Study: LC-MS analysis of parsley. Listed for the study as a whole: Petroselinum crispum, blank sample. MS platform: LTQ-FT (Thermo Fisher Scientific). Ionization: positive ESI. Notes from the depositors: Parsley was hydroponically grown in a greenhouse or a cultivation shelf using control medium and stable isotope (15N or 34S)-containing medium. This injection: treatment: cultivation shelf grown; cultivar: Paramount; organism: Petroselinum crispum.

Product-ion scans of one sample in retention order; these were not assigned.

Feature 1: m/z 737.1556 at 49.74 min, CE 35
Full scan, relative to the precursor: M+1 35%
271.1083 ... 100
272.0981 ... 11
313.1328 ... 1
403.2115 ... 2
433.0892 ... 2
475.1397 ... 1
489.1570 ... 1
519.1764 ... 22
520.1808 ... 3
561.1060 ... 3
587.2093 ... 1
605.1710 ... 83
606.1834 ... 13
651.1548 ... 6
652.1602 ... 1
693.0837 ... 1
719.1976 ... 1

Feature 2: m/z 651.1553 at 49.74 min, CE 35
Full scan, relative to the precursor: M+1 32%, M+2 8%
271.0828 ... 100
272.0611 ... 14
403.1447 ... 2
433.1601 ... 3
434.2212 ... 1
475.1653 ... 3
519.1863 ... 59
520.1982 ... 13
565.1072 ... 6
566.2068 ... 1
633.2891 ... 2

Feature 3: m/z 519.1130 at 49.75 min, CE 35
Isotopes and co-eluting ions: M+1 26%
271.0578 ... 100
433.0963 ... 22
475.2159 ... 3
501.0753 ... 2

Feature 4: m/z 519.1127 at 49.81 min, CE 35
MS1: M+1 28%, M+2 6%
271.0978 ... 100
433.1890 ... 24
475.2236 ... 4
501.1237 ... 3

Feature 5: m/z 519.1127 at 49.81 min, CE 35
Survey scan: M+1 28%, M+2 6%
271.0784 ... 100
272.0383 ... 32
433.0825 ... 20
434.0910 ... 10
475.1591 ... 5
476.1245 ... 2
501.0489 ... 2
502.2834 ... 1

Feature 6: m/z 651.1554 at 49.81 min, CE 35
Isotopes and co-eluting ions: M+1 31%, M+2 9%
271.0558 ... 100
272.1252 ... 13
403.1634 ... 2
433.1188 ... 4
434.1716 ... 1
475.1603 ... 3
519.1687 ... 59
520.2432 ... 14
565.1122 ... 6
566.1597 ... 1
633.1960 ... 2

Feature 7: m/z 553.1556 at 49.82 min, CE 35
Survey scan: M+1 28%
169.0525 ... 9
223.2766 ... 11
235.1637 ... 10
239.1522 ... 9
245.9650 ... 14
251.2804 ... 9
256.9807 ... 7
269.2133 ... 20
287.1631 ... 9
296.9846 ... 31
322.8239 ... 10
333.7524 ... 19
354.0743 ... 16
357.3717 ... 9
369.1362 ... 17
371.4211 ... 10
372.0507 ... 8
388.3010 ... 11
391.1002 ... 9
406.3254 ... 17
427.1553 ... 9
430.7933 ... 16
467.2224 ... 21
487.7122 ... 22
488.4731 ... 24
491.3954 ... 11
494.1427 ... 42
506.2807 ... 11
508.3371 ... 38
509.4394 ... 32
510.0509 ... 7
520.1781 ... 100
521.2792 ... 8
534.3483 ... 75
535.4089 ... 31
536.3416 ... 18

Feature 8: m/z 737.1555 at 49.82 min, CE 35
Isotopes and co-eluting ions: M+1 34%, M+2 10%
271.0879 ... 57
272.0818 ... 46
273.1195 ... 4
403.1745 ... 2
404.3301 ... 2
490.2290 ... 1
519.1686 ... 5
520.1411 ... 15
521.2288 ... 2
561.0822 ... 2
562.1823 ... 3
588.2299 ... 1
605.1783 ... 19
606.1765 ... 100
607.2178 ... 14
651.3196 ... 1
652.2095 ... 6
653.1680 ... 1
694.2651 ... 1
720.1427 ... 3

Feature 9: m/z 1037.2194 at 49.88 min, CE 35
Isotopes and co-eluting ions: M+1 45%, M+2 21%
332.9275 ... 18
411.2780 ... 20
440.1223 ... 13
529.3245 ... 15
559.2062 ... 18
573.3364 ... 18
599.3735 ... 21
654.6662 ... 14
669.2802 ... 24
671.1565 ... 14
727.9764 ... 23
733.6431 ... 20
736.2356 ... 31
831.8018 ... 67
836.7518 ... 13
863.8988 ... 63
879.1704 ... 31
880.1763 ... 25
884.7135 ... 31
902.0105 ... 13
904.0995 ... 14
927.5305 ... 21
932.4883 ... 28
943.3542 ... 17
959.8730 ... 15
960.6311 ... 33
974.7546 ... 13
992.3201 ... 35
993.1001 ... 19
1000.3778 ... 42
1004.6138 ... 23
1012.9326 ... 36
1017.9988 ... 86
1018.6531 ... 17
1019.5251 ... 100
1024.9460 ... 17

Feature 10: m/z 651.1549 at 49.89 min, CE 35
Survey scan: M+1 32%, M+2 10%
271.0716 ... 100
272.1558 ... 12
403.1906 ... 2
433.0397 ... 5
475.1412 ... 4
476.1459 ... 1
501.2421 ... 1
519.1742 ... 60
520.2430 ... 15
565.0790 ... 6
566.2305 ... 1
633.1267 ... 2

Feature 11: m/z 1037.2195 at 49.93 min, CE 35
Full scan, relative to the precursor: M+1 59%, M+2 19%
320.8458 ... 12
343.0503 ... 35
363.2703 ... 21
408.9044 ... 37
521.9152 ... 41
555.4446 ... 15
575.1511 ... 39
613.5817 ... 12
626.3846 ... 20
646.5287 ... 13
647.4054 ... 38
702.7321 ... 31
703.8542 ... 27
745.4601 ... 12
766.6234 ... 32
789.1833 ... 14
848.1517 ... 30
872.3784 ... 22
874.6893 ... 43
875.7678 ... 40
901.4984 ... 47
907.6021 ... 13
918.2852 ... 13
928.1752 ... 50
932.7268 ... 62
936.7740 ... 48
961.4531 ... 87
964.5920 ... 51
965.3268 ... 32
985.5933 ... 66
1003.3687 ... 30
1005.3229 ... 25
1009.0282 ... 92
1018.5942 ... 100
1019.3982 ... 15
1025.1437 ... 23

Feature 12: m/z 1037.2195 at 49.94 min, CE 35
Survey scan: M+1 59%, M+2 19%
464.3232 ... 22
477.3724 ... 25
501.1179 ... 29
513.1271 ... 21
519.0692 ... 23
537.5582 ... 41
648.5438 ... 37
693.1345 ... 21
789.4713 ... 32
837.9336 ... 26
861.1682 ... 26
861.8108 ... 27
869.2194 ... 24
875.6449 ... 51
884.4015 ... 28
901.2914 ... 38
905.4387 ... 75
928.4191 ... 52
932.7886 ... 49
936.5652 ... 100
937.2579 ... 71
952.7281 ... 47
961.6353 ... 49
965.7302 ... 36
985.7423 ... 32
991.9194 ... 29
993.2688 ... 30
994.5513 ... 35
1004.6560 ... 42
1008.7283 ... 46
1013.8651 ... 38
1016.1484 ... 22
1018.2604 ... 28
1019.4324 ... 43
1020.5325 ... 23
1024.4038 ... 42

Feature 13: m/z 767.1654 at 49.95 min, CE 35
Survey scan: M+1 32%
229.1473 ... 2
257.1833 ... 3
258.0731 ... 8
286.1606 ... 4
301.1197 ... 100
343.2332 ... 2
463.1682 ... 6
505.2415 ... 5
513.1934 ... 1
519.1608 ... 7
531.3487 ... 2
549.1713 ... 59
681.2470 ... 22
723.1659 ... 4
749.2662 ... 5

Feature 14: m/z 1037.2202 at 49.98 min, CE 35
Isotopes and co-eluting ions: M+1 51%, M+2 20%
476.6583 ... 9
519.0275 ... 14
537.1760 ... 10
554.2662 ... 8
573.4008 ... 18
576.2802 ... 15
647.2588 ... 15
669.1267 ... 14
731.6291 ... 9
753.9786 ... 21
755.3927 ... 10
760.2713 ... 9
763.6692 ... 7
795.0945 ... 36
833.5237 ... 21
857.6367 ... 8
861.5946 ... 8
873.2198 ... 9
874.4928 ... 22
877.3439 ... 17
905.5632 ... 20
907.5930 ... 15
913.5471 ... 25
956.7490 ... 28
961.0732 ... 28
965.2666 ... 100
976.9131 ... 11
985.6619 ... 25
1009.3871 ... 31
1016.7109 ... 19
1018.3635 ... 28
1019.7091 ... 10
1022.9331 ... 64
1023.9227 ... 15
1025.3525 ... 17
1026.3276 ... 13

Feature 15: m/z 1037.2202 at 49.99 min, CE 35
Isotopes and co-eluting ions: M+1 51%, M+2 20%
380.8993 ... 16
429.1244 ... 28
519.1118 ... 13
573.1151 ... 18
649.5583 ... 14
727.1363 ... 13
736.6192 ... 28
843.7960 ... 18
858.2844 ... 12
861.1296 ... 13
862.0339 ... 12
871.5828 ... 16
898.6321 ... 16
905.3818 ... 42
916.4838 ... 23
917.4734 ... 19
923.1096 ... 14
927.8344 ... 32
932.4980 ... 76
936.8961 ... 100
937.8683 ... 62
945.0330 ... 22
951.6356 ... 15
956.6797 ... 21
961.1586 ... 40
965.7144 ... 67
993.3658 ... 12
994.8489 ... 16
1000.3579 ... 13
1005.1006 ... 13
1009.4299 ... 29
1015.2253 ... 14
1018.2462 ... 27
1019.3135 ... 33
1020.5535 ... 50
1024.3528 ... 46

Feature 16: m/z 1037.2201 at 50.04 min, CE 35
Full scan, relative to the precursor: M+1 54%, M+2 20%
426.3570 ... 40
436.4233 ... 24
513.3064 ... 47
517.3503 ... 30
518.1691 ... 27
687.0937 ... 26
779.1755 ... 40
789.3636 ... 29
818.0427 ... 23
827.4919 ... 32
843.1337 ... 35
861.3802 ... 41
873.0286 ... 28
895.8021 ... 64
904.9573 ... 34
928.2065 ... 24
932.4818 ... 52
935.9932 ... 25
936.8479 ... 63
937.4890 ... 100
943.7234 ... 39
961.0979 ... 84
962.2693 ... 38
965.4451 ... 31
971.0880 ... 29
972.4313 ... 32
975.3978 ... 32
986.1082 ... 94
990.1456 ... 88
993.2913 ... 24
1001.0957 ... 87
1018.0552 ... 83
1019.5928 ... 56
1024.4143 ... 50
1026.9911 ... 67
1029.0969 ... 100

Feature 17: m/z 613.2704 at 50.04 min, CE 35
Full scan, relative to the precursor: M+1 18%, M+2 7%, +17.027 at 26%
284.2379 ... 1
448.3332 ... 1
449.2417 ... 2
460.3799 ... 1
551.2811 ... 1
568.7324 ... 2
569.4031 ... 2
572.0964 ... 100
576.7415 ... 2
589.0245 ... 7
589.6927 ... 43
594.3146 ... 7
595.4152 ... 8

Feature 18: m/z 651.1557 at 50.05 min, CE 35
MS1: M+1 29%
271.1247 ... 100
403.2710 ... 2
433.2220 ... 6
475.2247 ... 7
501.2229 ... 1
519.1519 ... 58
565.1757 ... 5
632.2274 ... 1
633.1464 ... 1

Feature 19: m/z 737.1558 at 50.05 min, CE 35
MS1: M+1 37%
271.0464 ... 65
403.2348 ... 2
519.1697 ... 11
561.1983 ... 5
587.1254 ... 1
605.1797 ... 100
651.1109 ... 4

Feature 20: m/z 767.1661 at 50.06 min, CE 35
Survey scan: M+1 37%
229.1287 ... 2
257.1147 ... 2
258.1237 ... 8
286.1214 ... 3
301.1262 ... 100
343.1837 ... 2
463.1836 ... 6
505.2707 ... 3
519.2191 ... 7
531.3045 ... 2
549.1837 ... 56
681.1874 ... 18
723.1693 ... 3
749.1135 ... 5

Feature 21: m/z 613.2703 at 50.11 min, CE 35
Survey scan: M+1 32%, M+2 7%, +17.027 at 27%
284.2444 ... 6
293.2324 ... 2
364.1978 ... 2
370.6783 ... 2
385.7089 ... 2
417.7804 ... 3
418.7943 ... 2
434.3459 ... 3
436.4446 ... 4
437.3626 ... 6
441.1479 ... 1
448.3630 ... 6
449.4442 ... 1
450.4997 ... 3
451.3480 ... 1
455.1694 ... 2
459.4195 ... 1
466.2145 ... 2
467.2899 ... 1
481.3649 ... 2
515.8399 ... 2
524.2104 ... 1
527.1790 ... 5
558.5721 ... 1
572.1192 ... 100
575.7358 ... 2
576.4230 ... 4
577.3118 ... 2
580.3947 ... 1
581.2181 ... 1
588.9427 ... 6
589.7714 ... 47
590.8853 ... 2
594.3161 ... 15
595.2950 ... 24
605.8514 ... 4

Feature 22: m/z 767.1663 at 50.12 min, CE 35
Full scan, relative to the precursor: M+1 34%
229.1033 ... 2
257.1455 ... 2
258.1547 ... 8
286.1884 ... 4
301.0929 ... 100
343.2114 ... 1
367.1005 ... 1
463.1548 ... 7
505.2088 ... 4
519.3151 ... 6
531.2872 ... 2
549.1790 ... 61
635.2219 ... 2
681.0987 ... 19
723.2357 ... 4
749.2640 ... 4

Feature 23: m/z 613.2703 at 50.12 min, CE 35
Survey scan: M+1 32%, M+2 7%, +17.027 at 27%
233.2560 ... 3
284.1165 ... 3
289.2886 ... 5
317.2040 ... 3
357.2503 ... 3
419.2685 ... 4
420.2682 ... 3
434.3558 ... 3
437.3332 ... 5
448.3575 ... 4
451.4217 ... 4
460.3545 ... 3
524.2993 ... 4
526.9656 ... 3
528.2355 ... 3
541.0659 ... 3
546.3967 ... 4
550.1555 ... 4
557.3065 ... 5
567.9693 ... 5
569.3397 ... 11
570.5020 ... 5
572.0806 ... 11
573.0110 ... 100
579.8165 ... 3
580.9234 ... 3
583.8298 ... 3
585.7405 ... 6
586.5037 ... 5
589.0953 ... 6
590.2383 ... 17
590.9227 ... 25
595.2697 ... 16
596.2957 ... 17
597.3326 ... 3
605.9367 ... 4

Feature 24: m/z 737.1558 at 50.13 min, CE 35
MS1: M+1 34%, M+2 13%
271.1042 ... 66
313.1882 ... 1
403.2791 ... 3
519.2362 ... 17
561.1087 ... 6
587.1008 ... 2
605.1873 ... 100
651.1962 ... 6

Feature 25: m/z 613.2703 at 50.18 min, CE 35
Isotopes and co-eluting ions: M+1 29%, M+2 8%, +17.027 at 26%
184.1166 ... 3
271.2251 ... 6
284.3403 ... 6
285.2871 ... 5
351.1824 ... 6
357.2858 ... 4
365.2969 ... 5
408.3249 ... 5
418.1969 ... 6
434.3497 ... 5
436.0110 ... 6
436.6684 ... 4
437.4097 ... 7
444.3881 ... 6
448.3361 ... 7
449.2090 ... 4
478.3796 ... 5
488.2993 ... 3
524.0875 ... 4
525.3217 ... 10
527.1236 ... 17
567.4738 ... 6
568.2136 ... 6
569.3978 ... 8
572.0681 ... 100
577.2928 ... 9
580.2689 ... 13
581.3773 ... 3
589.0956 ... 12
589.7031 ... 43
590.3107 ... 7
591.4448 ... 3
594.4373 ... 36
595.3566 ... 50
596.2792 ... 4
603.7453 ... 6

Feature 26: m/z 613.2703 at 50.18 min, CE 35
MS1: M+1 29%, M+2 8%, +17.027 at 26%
299.1165 ... 4
357.2947 ... 3
408.3781 ... 3
419.0988 ... 5
434.9814 ... 9
437.2225 ... 12
438.0957 ... 3
445.3647 ... 5
449.3885 ... 12
452.3353 ... 3
467.4365 ... 10
485.0398 ... 7
494.4951 ... 6
508.8519 ... 3
514.9231 ... 4
524.2493 ... 10
532.7603 ... 3
542.2396 ... 3
552.5018 ... 3
553.4372 ... 4
563.3121 ... 3
565.7275 ... 7
568.1703 ... 9
569.3577 ... 6
570.2382 ... 3
572.2816 ... 11
573.0634 ... 100
581.2964 ... 15
583.2667 ... 4
585.0847 ... 3
586.1789 ... 5
590.2885 ... 9
591.0905 ... 7
595.3182 ... 52
596.3332 ... 42
602.3271 ... 5

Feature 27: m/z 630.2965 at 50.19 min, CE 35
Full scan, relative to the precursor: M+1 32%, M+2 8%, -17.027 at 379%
270.9872 ... 3
289.0256 ... 10
302.8813 ... 4
306.9826 ... 14
320.8969 ... 4
339.0159 ... 5
363.1501 ... 6
410.6918 ... 1
418.4528 ... 5
419.1798 ... 35
429.0069 ... 8
435.4314 ... 1
446.4497 ... 4
447.2231 ... 22
464.4677 ... 4
465.0908 ... 48
482.3961 ... 16
483.0148 ... 100
576.7487 ... 2
577.4160 ... 1
585.4683 ... 2
586.5327 ... 1
594.3361 ... 6
595.0920 ... 22
611.3434 ... 3
612.6225 ... 15

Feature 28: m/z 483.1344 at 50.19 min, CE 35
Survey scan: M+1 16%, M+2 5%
145.0110 ... 2
163.0277 ... 9
271.0275 ... 3
289.0474 ... 6
303.0326 ... 3
306.9468 ... 12
320.2612 ... 4
321.0338 ... 5
338.9541 ... 9
363.1347 ... 11
410.9847 ... 2
428.9985 ... 8
438.0870 ... 2
439.2523 ... 3
447.0241 ... 50
464.2276 ... 12
464.9693 ... 100

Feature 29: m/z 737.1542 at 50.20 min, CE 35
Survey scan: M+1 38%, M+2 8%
271.1624 ... 86
313.1040 ... 1
367.2661 ... 1
403.1409 ... 3
433.1462 ... 3
489.2902 ... 1
519.1302 ... 36
561.2076 ... 4
587.1039 ... 2
605.1328 ... 100
651.1276 ... 5
693.0641 ... 1
718.6829 ... 2

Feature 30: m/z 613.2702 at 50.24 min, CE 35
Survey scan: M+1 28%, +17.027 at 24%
178.9758 ... 7
279.1467 ... 7
308.1077 ... 7
407.2299 ... 11
408.3134 ... 7
420.1130 ... 14
432.5234 ... 17
435.2867 ... 10
437.3465 ... 18
438.4653 ... 9
445.2590 ... 27
460.1816 ... 7
467.4308 ... 13
485.1157 ... 8
505.8126 ... 8
519.4511 ... 7
523.3453 ... 8
525.1798 ... 13
531.2315 ... 12
543.2958 ... 9
546.9783 ... 7
548.1669 ... 7
549.3494 ... 11
551.3463 ... 9
567.9014 ... 11
569.4486 ... 24
570.5103 ... 17
572.0881 ... 9
573.1403 ... 78
581.8938 ... 10
583.2613 ... 7
585.2708 ... 11
586.4000 ... 11
590.7961 ... 19
595.3377 ... 100
596.3768 ... 55

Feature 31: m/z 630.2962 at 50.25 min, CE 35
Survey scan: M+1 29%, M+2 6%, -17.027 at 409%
271.0849 ... 2
289.0266 ... 9
302.8876 ... 3
306.8849 ... 9
338.8961 ... 3
363.0593 ... 4
419.0318 ... 32
428.9843 ... 5
436.8351 ... 2
446.4848 ... 2
447.2261 ... 18
464.4159 ... 2
465.1373 ... 34
482.9198 ... 100
576.8436 ... 1
585.4604 ... 4
586.4077 ... 2
594.1868 ... 3
594.9472 ... 18
611.3901 ... 6
612.3503 ... 8
613.0214 ... 4

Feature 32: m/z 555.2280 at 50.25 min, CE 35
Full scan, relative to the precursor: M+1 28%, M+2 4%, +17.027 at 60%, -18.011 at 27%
195.1709 ... 6
196.0868 ... 23
225.1418 ... 4
248.2291 ... 2
250.9629 ... 3
253.2435 ... 100
271.3316 ... 10
295.2815 ... 3
307.2108 ... 6
313.2758 ... 3
331.0546 ... 4
333.2783 ... 2
335.0175 ... 4
342.2372 ... 5
377.1797 ... 4
385.4507 ... 2
389.2128 ... 3
393.2022 ... 4
417.2728 ... 4
430.4814 ... 3
432.5230 ... 3
435.1343 ... 32
468.3081 ... 3
483.4203 ... 3
487.1098 ... 7
488.0729 ... 3
493.2592 ... 3
496.4461 ... 4
511.1683 ... 18
512.0475 ... 4
518.8691 ... 6
523.4721 ... 3
527.5240 ... 13
536.3828 ... 8
537.3383 ... 32
540.3173 ... 3

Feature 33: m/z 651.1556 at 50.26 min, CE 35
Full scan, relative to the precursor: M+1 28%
271.1039 ... 100
272.0719 ... 12
313.1660 ... 1
403.2571 ... 2
433.0736 ... 4
434.1461 ... 1
475.2100 ... 5
476.2985 ... 1
519.1262 ... 56
520.2416 ... 14
565.1427 ... 4
566.1539 ... 2
633.2802 ... 1

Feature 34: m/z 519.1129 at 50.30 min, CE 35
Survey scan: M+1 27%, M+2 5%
271.0280 ... 100
433.1188 ... 19
475.2238 ... 3
501.2028 ... 3

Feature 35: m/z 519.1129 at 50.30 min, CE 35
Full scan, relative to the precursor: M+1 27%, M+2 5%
271.0873 ... 100
272.0679 ... 46
433.1243 ... 20
434.1108 ... 12
475.1830 ... 3
476.1898 ... 2
501.1423 ... 2
502.0637 ... 1

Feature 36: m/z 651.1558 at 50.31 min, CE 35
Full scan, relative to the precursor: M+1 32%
271.0699 ... 100
272.0546 ... 14
403.1893 ... 2
433.0720 ... 5
434.1802 ... 1
475.2625 ... 4
476.2064 ... 1
501.1069 ... 2
519.1465 ... 58
520.2036 ... 13
565.1473 ... 6
566.2465 ... 1
633.2155 ... 2

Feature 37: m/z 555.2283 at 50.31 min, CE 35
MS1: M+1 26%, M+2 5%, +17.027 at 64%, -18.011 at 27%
196.0919 ... 4
251.1233 ... 8
251.9794 ... 3
253.1799 ... 100
271.1826 ... 15
307.0165 ... 5
321.2169 ... 5
327.8624 ... 5
337.1846 ... 5
357.2028 ... 3
360.1435 ... 3
377.4144 ... 3
391.1262 ... 3
401.1274 ... 3
401.7384 ... 5
402.4592 ... 8
406.2212 ... 2
407.6738 ... 3
418.3099 ... 4
434.9697 ... 33
446.1331 ... 4
461.4535 ... 5
481.3859 ... 4
493.4020 ... 4
509.2656 ... 10
510.6851 ... 3
511.3041 ... 15
519.3375 ... 4
523.6837 ... 3
526.5908 ... 4
527.3143 ... 4
529.9147 ... 3
536.7278 ... 10
537.4359 ... 30
538.4553 ... 6
545.5036 ... 2

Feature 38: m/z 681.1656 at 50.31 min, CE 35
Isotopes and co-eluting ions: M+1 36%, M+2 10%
258.0993 ... 3
286.1514 ... 10
301.0897 ... 100
433.1867 ... 2
463.1210 ... 5
505.1874 ... 3
531.2529 ... 2
549.1607 ... 48
595.0818 ... 5
637.1174 ... 1
648.1754 ... 1
662.3121 ... 2
663.3197 ... 2

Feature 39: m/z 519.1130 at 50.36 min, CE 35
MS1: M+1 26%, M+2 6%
271.0793 ... 100
433.0786 ... 11
475.1821 ... 2
501.2003 ... 1

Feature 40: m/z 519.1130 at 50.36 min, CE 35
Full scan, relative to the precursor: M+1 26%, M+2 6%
271.0823 ... 100
272.1591 ... 42
433.0822 ... 13
434.0766 ... 7
475.1779 ... 3
501.1296 ... 1
502.2204 ... 1
